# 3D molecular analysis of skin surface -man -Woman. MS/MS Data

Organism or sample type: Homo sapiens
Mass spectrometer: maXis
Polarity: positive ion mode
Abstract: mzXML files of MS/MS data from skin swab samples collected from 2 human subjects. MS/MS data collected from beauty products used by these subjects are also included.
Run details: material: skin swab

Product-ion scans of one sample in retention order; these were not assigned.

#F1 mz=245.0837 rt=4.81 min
{245.081 | 100 / 200.101 | 41 / 137.981 | 34 / 183.070 | 32 / 189.160 | 29 / 214.096 | 29 / 218.236 | 27 / 215.096 | 26 / 243.026 | 26 / 207.841 | 25}

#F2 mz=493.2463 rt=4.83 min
{493.240 | 100 / 491.307 | 26 / 455.257 | 9 / 491.266 | 9 / 227.128 | 7 / 168.105 | 7 / 255.016 | 6 / 393.201 | 6 / 477.300 | 6 / 435.239 | 6}

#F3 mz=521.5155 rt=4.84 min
{519.326 | 100 / 359.224 | 76 / 371.338 | 75 / 483.968 | 64 / 161.137 | 62 / 426.071 | 62 / 307.176 | 61 / 447.153 | 61 / 189.056 | 60 / 321.244 | 59}

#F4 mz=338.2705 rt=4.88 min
{338.267 | 100 / 219.175 | 43 / 245.000 | 19 / 295.941 | 19 / 208.835 | 19 / 130.079 | 18 / 159.087 | 18 / 293.171 | 18 / 197.176 | 17 / 321.223 | 17}

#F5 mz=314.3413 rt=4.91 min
{280.263 | 100 / 298.271 | 45 / 312.328 | 38 / 281.268 | 30 / 198.197 | 25 / 252.265 | 23 / 298.216 | 23 / 299.282 | 22 / 177.006 | 22 / 117.996 | 21}

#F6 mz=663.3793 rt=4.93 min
{661.394 | 100 / 145.055 | 44 / 588.182 | 44 / 547.475 | 42 / 547.945 | 41 / 616.678 | 39 / 105.034 | 38 / 269.163 | 38 / 339.995 | 38 / 623.099 | 37}

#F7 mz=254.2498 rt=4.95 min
{254.246 | 100 / 157.055 | 38 / 239.161 | 35 / 135.118 | 35 / 246.926 | 32 / 224.243 | 31 / 236.240 | 30 / 191.183 | 29 / 134.972 | 26 / 193.122 | 26}

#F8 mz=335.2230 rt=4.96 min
{335.220 | 100 / 240.110 | 17 / 291.123 | 17 / 283.825 | 16 / 213.145 | 15 / 319.986 | 15 / 148.920 | 14 / 284.147 | 14 / 121.085 | 13 / 158.102 | 13}

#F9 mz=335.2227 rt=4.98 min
{335.221 | 100 / 333.201 | 48 / 185.020 | 29 / 198.085 | 26 / 268.262 | 24 / 320.158 | 22 / 280.265 | 21 / 122.974 | 20 / 277.161 | 20 / 316.302 | 20}

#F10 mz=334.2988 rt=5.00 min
{334.297 | 100 / 316.289 | 80 / 317.297 | 69 / 211.104 | 47 / 157.123 | 45 / 240.989 | 45 / 77.896 | 39 / 237.079 | 38 / 295.161 | 37 / 201.088 | 36}

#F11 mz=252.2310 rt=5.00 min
{213.102 | 100 / 237.097 | 83 / 237.220 | 81 / 119.086 | 79 / 164.982 | 79 / 227.143 | 79 / 221.039 | 76 / 250.086 | 74 / 214.248 | 72 / 127.107 | 71}

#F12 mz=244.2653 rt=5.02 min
{244.264 | 100 / 205.980 | 10 / 112.024 | 9 / 242.069 | 9 / 174.897 | 8 / 195.138 | 8 / 226.250 | 7 / 158.959 | 5 / 185.925 | 5 / 205.053 | 5}

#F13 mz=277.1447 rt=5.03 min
{277.145 | 100 / 275.155 | 49 / 171.185 | 45 / 125.093 | 44 / 179.963 | 40 / 205.124 | 39 / 236.160 | 39 / 239.121 | 39 / 147.066 | 37 / 205.986 | 36}

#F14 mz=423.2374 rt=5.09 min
{423.232 | 100 / 421.252 | 45 / 319.190 | 40 / 268.751 | 38 / 299.206 | 38 / 411.693 | 36 / 155.071 | 36 / 375.176 | 35 / 312.174 | 34 / 80.955 | 34}

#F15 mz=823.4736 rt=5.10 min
{823.468 | 100 / 662.159 | 73 / 749.431 | 65 / 364.680 | 61 / 337.906 | 59 / 379.789 | 56 / 120.987 | 55 / 435.248 | 55 / 649.174 | 52 / 228.131 | 51}

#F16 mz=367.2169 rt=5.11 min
{365.139 | 100 / 248.057 | 42 / 201.868 | 39 / 301.206 | 35 / 257.173 | 34 / 364.673 | 34 / 184.168 | 32 / 142.972 | 32 / 217.106 | 32 / 107.046 | 30}

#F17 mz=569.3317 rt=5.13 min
{569.326 | 100 / 567.346 | 65 / 245.138 | 33 / 355.143 | 33 / 209.085 | 33 / 227.132 | 32 / 551.397 | 32 / 566.813 | 32 / 307.190 | 31 / 417.282 | 30}

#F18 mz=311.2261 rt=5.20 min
{251.128 | 100 / 212.109 | 96 / 311.224 | 81 / 295.226 | 76 / 163.111 | 75 / 155.138 | 71 / 215.143 | 71 / 239.041 | 64 / 138.088 | 62 / 127.073 | 60}

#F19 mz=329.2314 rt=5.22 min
{329.230 | 100 / 248.091 | 41 / 294.279 | 41 / 171.101 | 40 / 253.991 | 37 / 211.206 | 36 / 234.051 | 36 / 327.305 | 35 / 293.209 | 34 / 273.901 | 32}

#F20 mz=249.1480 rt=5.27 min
{202.080 | 100 / 247.172 | 100 / 206.114 | 94 / 232.073 | 78 / 240.758 | 75 / 216.136 | 70 / 207.138 | 68 / 229.070 | 65 / 221.172 | 60 / 203.108 | 59}

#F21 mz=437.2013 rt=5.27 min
{437.195 | 100 / 435.280 | 35 / 313.121 | 20 / 399.091 | 20 / 417.227 | 18 / 427.267 | 18 / 435.322 | 18 / 199.173 | 17 / 426.214 | 17 / 264.880 | 16}

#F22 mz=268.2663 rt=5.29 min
{268.263 | 100 / 127.024 | 16 / 227.203 | 16 / 236.096 | 16 / 125.104 | 16 / 227.083 | 15 / 119.083 | 14 / 231.144 | 14 / 124.096 | 13 / 106.976 | 12}

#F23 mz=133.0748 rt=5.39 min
{133.073 | 100 / 131.058 | 24 / 131.075 | 17 / 85.953 | 17 / 116.071 | 13 / 118.052 | 5 / 106.060 | 4}

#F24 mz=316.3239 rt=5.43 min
{316.320 | 100 / 275.125 | 19 / 147.979 | 19 / 236.148 | 16 / 257.128 | 15 / 84.921 | 14 / 182.051 | 13 / 313.188 | 13 / 314.383 | 13 / 314.318 | 13}

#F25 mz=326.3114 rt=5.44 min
{293.257 | 100 / 230.056 | 92 / 267.275 | 92 / 152.116 | 90 / 235.134 | 90 / 137.129 | 85 / 282.121 | 83 / 267.181 | 81 / 264.967 | 75 / 309.294 | 75}

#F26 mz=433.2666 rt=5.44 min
{237.151 | 100 / 238.157 | 46 / 433.262 | 44 / 135.086 | 25 / 319.239 | 24 / 381.186 | 22 / 172.108 | 22 / 133.042 | 22 / 107.048 | 21 / 226.091 | 21}

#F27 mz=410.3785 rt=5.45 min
{410.377 | 100 / 338.337 | 8 / 347.348 | 7 / 299.961 | 7 / 225.230 | 7 / 377.094 | 7 / 364.198 | 7 / 174.058 | 7 / 407.347 | 6 / 197.115 | 6}

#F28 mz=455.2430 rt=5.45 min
{455.237 | 100 / 412.166 | 36 / 306.257 | 33 / 250.143 | 30 / 413.974 | 30 / 397.173 | 29 / 363.173 | 27 / 448.244 | 26 / 226.032 | 26 / 414.338 | 26}

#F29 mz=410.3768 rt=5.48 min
{410.375 | 100 / 312.984 | 34 / 301.079 | 33 / 323.181 | 33 / 352.332 | 31 / 311.184 | 29 / 376.307 | 29 / 408.248 | 29 / 147.127 | 28 / 225.030 | 27}

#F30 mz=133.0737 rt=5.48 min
{133.073 | 100 / 118.052 | 12 / 107.061 | 7 / 117.036 | 5 / 106.987 | 3}

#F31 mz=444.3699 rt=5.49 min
{444.371 | 100 / 325.274 | 66 / 178.133 | 53 / 407.259 | 49 / 209.123 | 46 / 399.676 | 42 / 238.927 | 41 / 99.053 | 40 / 203.074 | 39 / 211.171 | 39}

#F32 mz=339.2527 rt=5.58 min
{337.102 | 100 / 339.250 | 35 / 143.013 | 12 / 131.002 | 11 / 294.103 | 11 / 282.328 | 10 / 293.970 | 10 / 201.162 | 9 / 193.203 | 9 / 285.191 | 9}

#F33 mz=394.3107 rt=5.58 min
{394.308 | 100 / 241.144 | 32 / 323.167 | 28 / 269.176 | 26 / 375.199 | 26 / 187.089 | 25 / 377.222 | 24 / 292.147 | 23 / 181.118 | 22 / 337.091 | 22}

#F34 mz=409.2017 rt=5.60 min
{409.199 | 100 / 257.230 | 16 / 290.170 | 16 / 193.078 | 15 / 306.058 | 14 / 366.382 | 14 / 376.311 | 14 / 196.079 | 12 / 200.933 | 12 / 365.236 | 12}

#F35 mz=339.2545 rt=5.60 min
{337.103 | 100 / 299.165 | 38 / 339.255 | 36 / 337.229 | 31 / 237.211 | 24 / 257.243 | 21 / 288.120 | 20 / 102.055 | 19 / 337.198 | 18 / 321.202 | 17}

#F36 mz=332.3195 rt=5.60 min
{194.103 | 100 / 187.048 | 84 / 324.162 | 84 / 315.312 | 80 / 322.173 | 75 / 330.022 | 75 / 161.094 | 69 / 296.301 | 69 / 223.064 | 64 / 97.065 | 61}

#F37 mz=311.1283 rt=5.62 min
{311.128 | 100 / 142.940 | 22 / 187.116 | 17 / 139.080 | 14 / 156.818 | 14 / 197.995 | 13 / 309.131 | 13 / 290.167 | 13 / 249.149 | 12 / 273.220 | 12}

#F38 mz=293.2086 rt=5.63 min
{160.132 | 100 / 293.208 | 72 / 142.122 | 45 / 278.230 | 31 / 273.218 | 31 / 160.862 | 29 / 275.175 | 29 / 291.188 | 24 / 107.040 | 23 / 231.117 | 23}

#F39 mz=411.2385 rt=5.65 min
{411.233 | 100 / 221.130 | 17 / 243.940 | 15 / 391.128 | 15 / 392.377 | 14 / 259.149 | 13 / 351.810 | 13 / 351.291 | 13 / 171.101 | 12 / 245.275 | 11}

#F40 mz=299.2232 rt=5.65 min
{281.051 | 100 / 282.275 | 77 / 284.294 | 76 / 240.264 | 49 / 205.010 | 47 / 283.034 | 44 / 284.184 | 36 / 209.996 | 35 / 254.275 | 33 / 123.142 | 31}

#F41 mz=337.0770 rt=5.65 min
{337.074 | 100 / 335.218 | 70 / 321.259 | 47 / 299.168 | 45 / 281.052 | 35 / 295.996 | 31 / 335.150 | 31 / 258.010 | 27 / 146.145 | 27 / 317.179 | 26}

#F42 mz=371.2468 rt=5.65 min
{371.244 | 100 / 171.099 | 51 / 369.257 | 51 / 358.282 | 35 / 342.734 | 33 / 125.095 | 31 / 227.127 | 31 / 288.965 | 31 / 337.124 | 30 / 139.886 | 29}

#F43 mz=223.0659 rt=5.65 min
{207.027 | 100 / 135.028 | 53 / 136.059 | 49 / 180.118 | 48 / 223.067 | 44 / 209.014 | 42 / 161.984 | 41 / 169.841 | 41 / 137.962 | 40 / 221.150 | 40}

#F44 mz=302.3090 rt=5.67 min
{284.294 | 100 / 302.308 | 51 / 285.301 | 32 / 98.982 | 19 / 106.081 | 18 / 300.161 | 18 / 252.114 | 17 / 240.267 | 17 / 285.049 | 16 / 300.226 | 16}

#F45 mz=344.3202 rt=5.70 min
{344.318 | 100 / 255.232 | 51 / 342.374 | 19 / 194.158 | 13 / 282.283 | 13 / 187.813 | 10 / 283.285 | 10 / 301.203 | 10 / 106.982 | 10 / 118.860 | 10}

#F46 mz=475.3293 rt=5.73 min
{475.328 | 100 / 322.898 | 33 / 395.125 | 33 / 317.173 | 30 / 120.080 | 29 / 123.078 | 26 / 93.052 | 23 / 155.007 | 23 / 216.069 | 23 / 274.940 | 23}

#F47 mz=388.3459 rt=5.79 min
{388.342 | 100 / 269.247 | 22 / 386.320 | 7 / 345.168 | 4 / 270.251 | 4 / 224.994 | 4 / 359.703 | 4 / 268.034 | 3 / 361.105 | 3 / 286.891 | 3}

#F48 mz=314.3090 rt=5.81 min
{296.294 | 100 / 297.306 | 18 / 139.059 | 16 / 293.216 | 14 / 187.105 | 14 / 171.086 | 14 / 124.988 | 13 / 268.970 | 13 / 266.281 | 12 / 191.177 | 12}

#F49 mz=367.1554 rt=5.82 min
{367.153 | 100 / 365.133 | 40 / 282.087 | 32 / 359.692 | 30 / 143.108 | 28 / 365.196 | 24 / 273.154 | 23 / 241.033 | 22 / 319.215 | 22 / 323.152 | 22}

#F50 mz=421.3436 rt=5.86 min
{296.288 | 100 / 309.199 | 61 / 287.228 | 46 / 377.148 | 44 / 139.005 | 40 / 419.249 | 40 / 183.122 | 38 / 302.084 | 38 / 347.177 | 38 / 335.157 | 35}

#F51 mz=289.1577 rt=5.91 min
{233.092 | 100 / 289.155 | 96 / 246.266 | 32 / 234.095 | 30 / 223.141 | 29 / 273.210 | 28 / 129.068 | 27 / 231.101 | 27 / 246.938 | 26 / 181.166 | 24}

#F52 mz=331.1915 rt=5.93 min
{331.189 | 100 / 287.153 | 33 / 158.976 | 30 / 267.177 | 30 / 192.931 | 29 / 289.158 | 29 / 295.079 | 27 / 149.066 | 26 / 280.298 | 24 / 126.166 | 23}

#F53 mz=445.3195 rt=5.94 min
{445.315 | 100 / 443.304 | 34 / 307.197 | 22 / 144.076 | 21 / 298.263 | 20 / 383.840 | 20 / 416.714 | 19 / 273.012 | 18 / 403.907 | 17 / 223.096 | 17}

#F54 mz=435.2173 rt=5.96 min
{321.142 | 100 / 322.144 | 39 / 389.656 | 25 / 207.127 | 25 / 433.271 | 25 / 432.253 | 23 / 432.300 | 23 / 432.779 | 23 / 287.174 | 22 / 372.171 | 22}

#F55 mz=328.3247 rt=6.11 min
{310.311 | 100 / 282.178 | 42 / 213.017 | 34 / 133.090 | 34 / 201.071 | 32 / 289.163 | 32 / 310.229 | 30 / 282.308 | 30 / 285.275 | 30 / 313.146 | 29}

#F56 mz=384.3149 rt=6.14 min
{384.311 | 100 / 239.971 | 15 / 343.233 | 14 / 364.179 | 14 / 132.923 | 13 / 292.126 | 13 / 333.273 | 12 / 109.059 | 12 / 324.337 | 12 / 354.203 | 12}

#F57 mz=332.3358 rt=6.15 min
{325.141 | 100 / 294.157 | 91 / 212.243 | 87 / 220.173 | 84 / 241.264 | 69 / 119.088 | 68 / 120.062 | 65 / 117.064 | 58 / 242.983 | 56 / 187.050 | 55}

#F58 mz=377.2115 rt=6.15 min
{377.207 | 100 / 286.147 | 25 / 171.039 | 23 / 358.712 | 22 / 133.037 | 22 / 161.059 | 19 / 266.989 | 18 / 303.036 | 18 / 339.298 | 17 / 293.032 | 17}

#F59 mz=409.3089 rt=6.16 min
{407.269 | 100 / 409.304 | 74 / 366.206 | 66 / 130.049 | 65 / 299.141 | 55 / 129.062 | 52 / 362.173 | 52 / 370.216 | 52 / 387.214 | 50 / 406.264 | 49}

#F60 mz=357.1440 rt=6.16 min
{357.143 | 100 / 318.383 | 72 / 298.133 | 70 / 263.234 | 69 / 315.142 | 65 / 355.162 | 65 / 269.248 | 64 / 298.285 | 64 / 143.008 | 62 / 269.225 | 56}

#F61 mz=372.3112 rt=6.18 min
{372.313 | 100 / 238.134 | 23 / 135.003 | 20 / 168.025 | 19 / 208.025 | 19 / 266.996 | 17 / 279.140 | 17 / 289.086 | 17 / 314.101 | 17 / 326.056 | 17}

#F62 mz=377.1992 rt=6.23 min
{297.239 | 100 / 375.199 | 19 / 377.200 | 16 / 148.971 | 16 / 298.242 | 13 / 332.241 | 13 / 298.247 | 12 / 212.121 | 11 / 205.900 | 11 / 281.156 | 11}

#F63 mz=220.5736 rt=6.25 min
{218.106 | 100 / 212.106 | 47 / 191.048 | 46 / 134.178 | 45 / 209.065 | 44 / 200.059 | 43 / 143.029 | 38 / 160.998 | 34 / 173.007 | 25 / 203.185 | 23}

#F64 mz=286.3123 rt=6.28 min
{286.311 | 100 / 284.261 | 21 / 135.114 | 17 / 249.234 | 17 / 152.062 | 16 / 195.175 | 15 / 156.173 | 14 / 269.212 | 14 / 180.957 | 12 / 212.190 | 11}

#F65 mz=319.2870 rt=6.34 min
{317.210 | 100 / 281.172 | 84 / 293.894 | 81 / 317.262 | 73 / 260.124 | 62 / 127.147 | 61 / 151.092 | 61 / 287.927 | 50 / 167.141 | 47 / 271.211 | 44}

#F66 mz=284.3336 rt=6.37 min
{284.333 | 100 / 237.223 | 8 / 106.040 | 8 / 207.761 | 7 / 104.985 | 7 / 240.230 | 7 / 244.235 | 7 / 267.019 | 7 / 79.028 | 6 / 176.152 | 5}

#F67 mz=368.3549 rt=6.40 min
{368.350 | 100 / 327.198 | 40 / 328.200 | 32 / 351.317 | 27 / 270.130 | 26 / 190.172 | 24 / 221.201 | 23 / 315.308 | 22 / 323.270 | 21 / 174.947 | 20}

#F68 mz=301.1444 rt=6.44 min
{301.141 | 100 / 245.093 | 19 / 189.021 | 15 / 260.140 | 14 / 155.198 | 13 / 299.343 | 13 / 241.289 | 13 / 275.125 | 12 / 299.196 | 12 / 282.278 | 11}

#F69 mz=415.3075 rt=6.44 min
{415.303 | 100 / 297.280 | 12 / 413.318 | 3 / 333.143 | 3 / 357.221 | 2 / 195.828 | 2 / 291.124 | 2 / 154.128 | 2 / 354.304 | 2 / 231.998 | 2}

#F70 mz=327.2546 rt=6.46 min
{327.251 | 100 / 291.195 | 12 / 179.963 | 11 / 306.762 | 10 / 307.138 | 10 / 161.090 | 10 / 309.122 | 10 / 303.293 | 9 / 325.324 | 8 / 267.259 | 7}

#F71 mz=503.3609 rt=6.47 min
{503.355 | 100 / 501.326 | 30 / 301.151 | 19 / 500.744 | 19 / 452.251 | 18 / 225.117 | 17 / 423.320 | 16 / 501.283 | 16 / 276.152 | 15 / 433.738 | 15}

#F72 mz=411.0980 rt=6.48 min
{411.095 | 100 / 371.160 | 13 / 409.265 | 9 / 409.483 | 8 / 391.687 | 7 / 342.108 | 7 / 178.966 | 6 / 244.126 | 6 / 239.133 | 6 / 283.145 | 6}

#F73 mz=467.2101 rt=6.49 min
{467.205 | 100 / 242.955 | 15 / 464.323 | 12 / 355.076 | 12 / 298.171 | 11 / 299.007 | 11 / 436.249 | 9 / 426.132 | 9 / 464.780 | 9 / 464.367 | 9}

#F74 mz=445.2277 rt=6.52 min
{202.960 | 100 / 220.976 | 88 / 445.230 | 70 / 333.097 | 43 / 324.785 | 37 / 141.165 | 36 / 419.221 | 35 / 384.165 | 31 / 137.089 | 31 / 245.228 | 27}

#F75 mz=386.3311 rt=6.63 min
{386.326 | 100 / 273.697 | 7 / 341.207 | 7 / 356.153 | 7 / 356.848 | 6 / 162.948 | 6 / 298.283 | 6 / 317.170 | 6 / 326.305 | 6 / 331.234 | 6}

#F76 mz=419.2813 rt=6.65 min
{419.277 | 100 / 416.375 | 27 / 417.378 | 17 / 404.249 | 7 / 360.263 | 6 / 416.711 | 6 / 224.786 | 6 / 300.144 | 6 / 199.092 | 5 / 312.086 | 5}

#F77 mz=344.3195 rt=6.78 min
{342.195 | 100 / 342.274 | 88 / 318.113 | 77 / 163.078 | 75 / 283.255 | 75 / 260.962 | 71 / 109.042 | 68 / 133.035 | 68 / 342.222 | 65 / 342.358 | 63}

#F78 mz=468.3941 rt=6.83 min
{451.367 | 100 / 283.171 | 62 / 452.383 | 43 / 151.085 | 40 / 385.170 | 39 / 281.099 | 37 / 451.701 | 37 / 301.279 | 36 / 320.179 | 36 / 447.220 | 36}

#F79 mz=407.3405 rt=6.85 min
{407.340 | 100 / 143.105 | 27 / 177.115 | 25 / 309.280 | 22 / 297.271 | 21 / 124.078 | 20 / 235.866 | 20 / 257.251 | 20 / 345.248 | 19 / 257.176 | 19}

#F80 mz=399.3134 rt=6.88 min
{399.310 | 100 / 281.247 | 10 / 283.081 | 6 / 305.153 | 6 / 309.217 | 6 / 376.036 | 6 / 99.043 | 6 / 152.060 | 5 / 355.203 | 5 / 311.292 | 5}

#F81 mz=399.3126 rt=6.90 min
{399.307 | 100 / 311.295 | 22 / 304.952 | 10 / 397.296 | 10 / 296.301 | 9 / 236.148 | 9 / 281.242 | 9 / 394.216 | 7 / 255.229 | 7 / 390.058 | 7}

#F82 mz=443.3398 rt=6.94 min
{443.335 | 100 / 441.280 | 6 / 260.168 | 5 / 414.192 | 5 / 160.130 | 5 / 217.097 | 4 / 392.266 | 4 / 273.263 | 4 / 384.235 | 4 / 441.372 | 4}

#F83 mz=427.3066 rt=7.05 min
{427.301 | 100 / 425.286 | 36 / 425.212 | 32 / 340.127 | 28 / 324.341 | 26 / 337.390 | 26 / 111.089 | 24 / 278.332 | 22 / 368.257 | 22 / 93.071 | 22}

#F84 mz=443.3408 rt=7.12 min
{311.303 | 100 / 177.112 | 78 / 441.358 | 73 / 131.002 | 69 / 208.111 | 61 / 105.902 | 55 / 123.137 | 53 / 221.068 | 53 / 326.283 | 53 / 441.274 | 53}

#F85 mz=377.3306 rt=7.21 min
{377.332 | 100 / 195.123 | 59 / 250.098 | 29 / 133.088 | 24 / 317.035 | 24 / 251.037 | 23 / 316.284 | 22 / 375.314 | 22 / 151.092 | 22 / 196.132 | 22}

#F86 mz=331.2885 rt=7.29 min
{314.276 | 100 / 313.275 | 72 / 126.875 | 55 / 269.189 | 54 / 271.794 | 52 / 91.070 | 47 / 197.981 | 46 / 239.230 | 44 / 314.030 | 42 / 252.160 | 41}

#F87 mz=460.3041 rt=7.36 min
{339.331 | 100 / 457.334 | 100 / 434.770 | 56 / 295.208 | 55 / 458.296 | 53 / 458.344 | 51 / 211.113 | 50 / 217.144 | 50 / 229.154 | 48 / 423.376 | 48}

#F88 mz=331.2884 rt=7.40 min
{313.275 | 100 / 239.240 | 59 / 123.120 | 43 / 314.277 | 23 / 270.284 | 20 / 257.243 | 19 / 179.176 | 18 / 267.145 | 18 / 126.132 | 17 / 95.081 | 16}

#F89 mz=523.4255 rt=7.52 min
{177.109 | 100 / 283.259 | 68 / 220.128 | 66 / 432.234 | 48 / 222.797 | 46 / 381.291 | 46 / 445.063 | 46 / 260.223 | 43 / 327.201 | 42 / 514.776 | 41}

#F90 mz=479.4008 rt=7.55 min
{414.316 | 100 / 328.671 | 96 / 461.376 | 94 / 392.337 | 92 / 248.878 | 91 / 459.150 | 85 / 78.936 | 83 / 212.025 | 83 / 347.318 | 83 / 344.302 | 81}

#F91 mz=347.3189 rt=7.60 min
{345.218 | 100 / 183.073 | 89 / 206.088 | 86 / 151.095 | 81 / 198.996 | 79 / 311.180 | 74 / 344.789 | 67 / 192.934 | 47 / 327.276 | 42 / 345.662 | 37}

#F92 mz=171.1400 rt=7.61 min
{171.138 | 100 / 109.101 | 25 / 128.964 | 17}

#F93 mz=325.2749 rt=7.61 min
{325.272 | 100 / 181.963 | 10 / 194.155 | 9 / 224.165 | 9 / 272.178 | 9 / 98.982 | 8 / 181.089 | 8 / 165.199 | 7 / 243.213 | 7 / 322.269 | 7}

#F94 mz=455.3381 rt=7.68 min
{455.335 | 100 / 348.302 | 11 / 452.349 | 9 / 315.156 | 8 / 424.286 | 8 / 292.875 | 7 / 423.286 | 7 / 154.084 | 7 / 254.143 | 7 / 321.666 | 7}

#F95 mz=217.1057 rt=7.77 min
{217.104 | 100 / 116.146 | 12 / 77.094 | 11 / 172.803 | 10 / 173.104 | 9 / 118.091 | 6 / 205.175 | 2}

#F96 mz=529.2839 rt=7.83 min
{529.277 | 100 / 425.330 | 8 / 363.917 | 7 / 375.874 | 7 / 174.037 | 7 / 314.224 | 7 / 195.892 | 7 / 133.099 | 6 / 317.239 | 6 / 303.137 | 6}

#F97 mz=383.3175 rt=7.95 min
{383.313 | 100 / 381.296 | 10 / 338.338 | 7 / 142.994 | 5 / 189.092 | 5 / 341.225 | 5 / 370.319 | 5 / 342.167 | 4 / 227.089 | 4 / 340.190 | 4}

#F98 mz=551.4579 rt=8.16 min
{327.204 | 100 / 133.083 | 99 / 177.115 | 79 / 481.262 | 77 / 517.825 | 61 / 381.295 | 50 / 328.207 | 47 / 303.667 | 45 / 98.022 | 45 / 517.326 | 44}

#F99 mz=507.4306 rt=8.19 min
{507.423 | 100 / 133.084 | 87 / 221.138 | 41 / 283.176 | 39 / 225.258 | 36 / 313.308 | 32 / 177.111 | 31 / 504.313 | 30 / 269.276 | 26 / 294.211 | 26}

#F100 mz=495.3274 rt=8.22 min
{495.324 | 100 / 493.298 | 20 / 452.501 | 17 / 475.798 | 15 / 474.375 | 14 / 145.929 | 13 / 493.329 | 12 / 227.200 | 11 / 493.345 | 11 / 492.842 | 10}

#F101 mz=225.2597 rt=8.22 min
{143.969 | 100 / 169.947 | 82 / 116.154 | 71 / 196.087 | 71 / 158.961 | 68 / 200.972 | 61 / 169.084 | 58 / 197.109 | 56 / 198.180 | 37 / 96.931 | 23}

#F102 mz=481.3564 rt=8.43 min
{481.350 | 100 / 446.786 | 7 / 345.244 | 6 / 358.289 | 6 / 231.128 | 6 / 217.100 | 6 / 288.869 | 5 / 217.907 | 5 / 285.288 | 5 / 403.148 | 5}

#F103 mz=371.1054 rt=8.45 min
{355.070 | 100 / 357.066 | 78 / 267.002 | 60 / 356.068 | 59 / 281.059 | 30 / 371.110 | 30 / 265.034 | 27 / 249.994 | 23 / 147.066 | 21 / 266.021 | 21}

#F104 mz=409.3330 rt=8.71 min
{409.328 | 100 / 296.729 | 8 / 243.020 | 7 / 340.039 | 7 / 404.976 | 7 / 248.860 | 7 / 390.038 | 7 / 135.004 | 7 / 407.339 | 6 / 152.962 | 6}

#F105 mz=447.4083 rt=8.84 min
{447.405 | 100 / 313.308 | 56 / 197.228 | 52 / 255.265 | 51 / 135.007 | 33 / 127.147 | 33 / 141.165 | 22 / 119.090 | 19 / 195.131 | 19 / 314.316 | 19}

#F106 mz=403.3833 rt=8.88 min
{313.325 | 100 / 133.085 | 97 / 151.097 | 80 / 226.957 | 76 / 269.084 | 66 / 376.163 | 64 / 341.357 | 61 / 401.228 | 58 / 342.332 | 56 / 255.156 | 51}

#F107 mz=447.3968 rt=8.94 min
{313.304 | 100 / 381.301 | 63 / 113.135 | 60 / 255.267 | 51 / 197.228 | 40 / 233.187 | 34 / 279.745 | 34 / 314.306 | 33 / 198.229 | 32 / 382.283 | 32}

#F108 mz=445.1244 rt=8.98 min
{341.019 | 100 / 429.086 | 70 / 443.300 | 57 / 360.030 | 54 / 343.014 | 48 / 431.084 | 48 / 283.282 | 46 / 430.087 | 43 / 309.994 | 41 / 442.322 | 41}

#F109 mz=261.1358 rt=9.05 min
{259.117 | 100 / 259.062 | 96 / 135.005 | 94 / 181.893 | 92 / 176.065 | 82 / 259.083 | 76 / 239.847 | 69 / 178.080 | 31 / 182.898 | 10 / 191.037 | 10}

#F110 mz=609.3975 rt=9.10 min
{609.393 | 100 / 135.003 | 26 / 270.982 | 19 / 606.895 | 14 / 474.939 | 12 / 573.847 | 12 / 411.361 | 12 / 483.928 | 11 / 574.352 | 11 / 472.893 | 11}

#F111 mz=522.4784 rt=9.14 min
{505.447 | 100 / 141.164 | 48 / 506.446 | 46 / 313.312 | 45 / 233.173 | 40 / 520.417 | 33 / 520.571 | 23 / 499.088 | 23 / 226.951 | 23 / 464.012 | 22}

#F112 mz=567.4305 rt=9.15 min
{567.422 | 100 / 226.949 | 51 / 534.338 | 42 / 328.945 | 33 / 362.931 | 31 / 565.345 | 31 / 253.157 | 30 / 532.366 | 28 / 565.388 | 28 / 548.629 | 28}

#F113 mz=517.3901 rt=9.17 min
{517.396 | 100 / 515.343 | 90 / 314.999 | 87 / 515.315 | 62 / 471.241 | 60 / 233.114 | 53 / 251.011 | 51 / 270.974 | 49 / 382.967 | 47 / 135.000 | 45}

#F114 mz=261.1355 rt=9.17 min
{261.132 | 100 / 259.084 | 22 / 204.105 | 13 / 187.840 | 13 / 122.095 | 12 / 259.110 | 11 / 124.075 | 10 / 179.792 | 9 / 228.022 | 8}

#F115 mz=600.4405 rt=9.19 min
{600.433 | 100 / 598.440 | 84 / 395.374 | 74 / 598.405 | 66 / 569.075 | 65 / 514.369 | 59 / 221.136 | 50 / 231.211 | 48 / 315.005 | 48 / 115.116 | 45}

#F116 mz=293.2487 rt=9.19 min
{160.132 | 100 / 293.245 | 92 / 226.948 | 31 / 140.107 | 16 / 161.137 | 15 / 159.919 | 15 / 123.095 | 14 / 291.259 | 14 / 273.220 | 13 / 280.162 | 13}

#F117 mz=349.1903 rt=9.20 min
{294.744 | 100 / 255.140 | 96 / 327.096 | 93 / 226.957 | 83 / 288.055 | 83 / 306.138 | 78 / 150.972 | 76 / 126.896 | 70 / 347.129 | 65 / 347.173 | 65}

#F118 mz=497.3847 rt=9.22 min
{497.380 | 100 / 226.951 | 41 / 494.556 | 28 / 430.927 | 18 / 271.171 | 17 / 495.263 | 17 / 217.109 | 14 / 409.342 | 14 / 495.409 | 14 / 310.260 | 13}
